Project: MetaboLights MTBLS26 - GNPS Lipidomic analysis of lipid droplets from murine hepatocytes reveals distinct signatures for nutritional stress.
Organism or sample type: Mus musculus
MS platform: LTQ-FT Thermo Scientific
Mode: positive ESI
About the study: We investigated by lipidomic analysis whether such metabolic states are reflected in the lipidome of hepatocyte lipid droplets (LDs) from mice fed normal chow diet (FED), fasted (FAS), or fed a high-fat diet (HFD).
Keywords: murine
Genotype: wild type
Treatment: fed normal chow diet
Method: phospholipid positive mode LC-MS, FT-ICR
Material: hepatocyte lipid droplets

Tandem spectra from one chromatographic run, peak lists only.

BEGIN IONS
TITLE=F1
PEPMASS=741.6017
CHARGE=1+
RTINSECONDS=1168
439.326 11
459.291 3
461.270 36
463.333 17
466.373 3
485.321 97
487.321 5
575.418 26
579.553 4
597.382 100
END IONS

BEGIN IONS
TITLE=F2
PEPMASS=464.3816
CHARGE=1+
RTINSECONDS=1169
120.933 31
126.950 44
134.999 26
162.993 29
175.057 29
245.132 37
263.139 90
264.170 33
319.194 100
320.219 44
END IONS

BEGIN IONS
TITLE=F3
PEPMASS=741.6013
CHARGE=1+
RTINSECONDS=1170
439.321 11
461.299 32
463.330 16
465.308 4
467.363 4
485.294 97
487.308 5
575.419 25
579.456 6
597.407 100
END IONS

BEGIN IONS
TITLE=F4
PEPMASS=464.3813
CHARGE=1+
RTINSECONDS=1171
120.945 38
126.966 59
149.022 35
162.987 32
201.092 30
245.114 37
263.174 95
264.152 68
319.186 100
320.204 86
END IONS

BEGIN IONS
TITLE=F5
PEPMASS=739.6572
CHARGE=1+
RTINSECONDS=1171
440.306 53
441.360 53
442.314 27
464.308 36
465.298 70
466.324 69
576.505 25
577.488 58
578.441 100
722.439 19
END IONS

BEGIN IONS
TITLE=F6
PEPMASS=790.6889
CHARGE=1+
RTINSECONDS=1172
183.989 100
184.943 26
467.482 29
468.414 59
469.535 31
534.435 22
629.525 34
646.589 35
755.778 23
773.612 92
END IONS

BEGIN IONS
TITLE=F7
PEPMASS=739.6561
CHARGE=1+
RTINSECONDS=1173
439.346 19
440.306 44
441.322 45
442.328 26
464.370 32
465.391 77
466.331 62
576.366 19
577.471 54
578.463 100
END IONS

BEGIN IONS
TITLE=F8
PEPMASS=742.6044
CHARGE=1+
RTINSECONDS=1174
461.306 25
462.321 32
463.311 11
464.349 14
485.281 64
486.285 70
575.405 13
576.447 26
597.418 39
598.387 100
END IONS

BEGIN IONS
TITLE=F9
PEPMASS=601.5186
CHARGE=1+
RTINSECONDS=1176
245.135 31
263.147 75
265.165 83
313.206 52
314.220 43
319.212 100
339.230 36
345.257 43
527.398 47
545.441 33
END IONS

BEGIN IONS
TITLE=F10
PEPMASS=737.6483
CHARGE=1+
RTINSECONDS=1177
263.157 5
264.151 3
439.338 41
440.352 60
463.387 43
464.340 77
466.424 6
575.481 24
576.441 100
720.420 12
END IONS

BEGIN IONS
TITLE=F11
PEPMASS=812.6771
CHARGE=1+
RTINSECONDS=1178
293.184 6
311.296 15
465.486 7
467.319 100
491.392 2
511.306 15
623.602 3
651.511 11
777.491 2
795.473 28
END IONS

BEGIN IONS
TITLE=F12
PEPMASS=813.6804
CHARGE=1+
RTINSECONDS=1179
293.227 12
294.175 7
311.177 19
312.161 14
467.341 81
468.333 100
511.329 7
512.363 15
652.433 26
796.508 46
END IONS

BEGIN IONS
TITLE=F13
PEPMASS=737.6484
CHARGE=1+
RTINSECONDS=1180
263.108 5
439.359 40
440.343 59
463.330 42
464.334 74
465.388 3
466.358 5
575.439 23
576.406 100
720.380 9
END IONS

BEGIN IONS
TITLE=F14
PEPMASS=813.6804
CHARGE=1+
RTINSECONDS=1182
293.107 11
294.164 15
311.174 16
312.155 10
465.396 6
467.363 66
468.354 100
512.393 14
652.566 22
796.546 47
END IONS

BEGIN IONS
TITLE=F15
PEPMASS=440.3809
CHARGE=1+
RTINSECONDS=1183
108.942 50
109.966 17
122.978 28
123.967 13
126.949 100
127.960 37
136.997 15
150.978 9
239.077 53
240.079 51
END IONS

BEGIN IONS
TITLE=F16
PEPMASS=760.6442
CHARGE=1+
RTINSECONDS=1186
183.866 15
203.250 3
269.264 17
287.197 33
313.218 7
439.308 100
487.404 18
575.646 2
599.536 30
743.291 50
END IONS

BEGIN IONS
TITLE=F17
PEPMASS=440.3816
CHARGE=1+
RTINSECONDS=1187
108.946 47
109.933 15
122.967 27
123.986 9
126.943 100
128.034 25
136.989 18
151.007 10
239.090 69
240.068 45
END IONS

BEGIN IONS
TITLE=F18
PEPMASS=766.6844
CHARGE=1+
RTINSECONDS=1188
464.280 29
465.330 31
466.388 39
467.356 57
510.407 35
604.217 25
605.531 100
622.467 77
623.535 19
749.328 43
END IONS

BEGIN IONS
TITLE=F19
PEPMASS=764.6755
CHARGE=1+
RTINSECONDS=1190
463.302 34
464.374 15
465.335 43
466.347 17
467.443 39
491.393 15
602.559 20
603.449 100
729.648 9
747.470 53
END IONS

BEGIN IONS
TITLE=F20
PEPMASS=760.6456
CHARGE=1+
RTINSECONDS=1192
184.131 44
201.127 4
203.217 8
269.301 10
313.319 6
439.283 100
447.225 4
487.335 12
599.487 18
743.461 34
END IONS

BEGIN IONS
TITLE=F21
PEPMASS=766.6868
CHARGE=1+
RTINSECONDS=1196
464.322 47
465.311 54
466.330 45
467.346 48
468.367 40
469.338 36
604.521 47
605.498 100
622.562 25
749.542 30
END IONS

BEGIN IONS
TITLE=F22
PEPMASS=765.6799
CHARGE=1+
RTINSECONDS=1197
463.376 45
464.300 48
465.361 44
466.361 51
467.362 49
468.361 47
492.357 16
603.516 58
604.468 100
748.431 37
END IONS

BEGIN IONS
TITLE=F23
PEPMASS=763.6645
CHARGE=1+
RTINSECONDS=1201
184.167 90
440.369 33
464.329 64
465.465 77
466.209 28
602.389 100
728.581 26
745.503 43
746.292 92
746.895 30
END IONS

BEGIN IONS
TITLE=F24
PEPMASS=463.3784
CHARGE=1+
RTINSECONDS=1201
120.951 24
126.918 36
134.983 20
149.030 22
163.017 24
201.053 25
245.102 32
263.129 88
319.188 100
389.308 20
END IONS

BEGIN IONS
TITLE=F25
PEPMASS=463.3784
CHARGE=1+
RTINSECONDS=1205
120.952 27
126.948 39
148.995 25
161.029 24
162.997 25
175.051 26
201.046 27
245.106 35
263.156 90
319.171 100
END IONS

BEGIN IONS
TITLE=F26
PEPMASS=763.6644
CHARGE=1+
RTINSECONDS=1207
184.003 16
440.439 12
464.324 27
465.397 13
466.287 28
489.252 14
490.469 20
601.520 18
602.454 100
746.549 82
END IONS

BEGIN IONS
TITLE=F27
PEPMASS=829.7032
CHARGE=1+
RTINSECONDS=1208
463.446 29
499.485 21
555.544 16
573.605 100
575.581 18
601.488 19
783.449 36
801.653 17
811.731 19
812.784 26
END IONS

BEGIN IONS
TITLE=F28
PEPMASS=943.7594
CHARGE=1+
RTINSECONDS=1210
337.257 20
597.357 61
598.402 100
621.454 11
622.550 16
624.442 20
646.429 12
647.434 14
648.449 16
926.631 88
END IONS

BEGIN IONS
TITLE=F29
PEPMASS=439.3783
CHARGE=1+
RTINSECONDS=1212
108.955 51
111.024 7
122.937 28
124.986 9
126.882 100
137.004 18
151.013 9
165.041 7
221.084 8
239.042 79
END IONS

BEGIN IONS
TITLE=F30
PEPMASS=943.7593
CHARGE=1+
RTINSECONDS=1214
337.269 25
597.425 55
598.388 94
622.387 30
623.531 15
624.460 23
646.496 12
647.516 16
648.475 27
926.605 100
END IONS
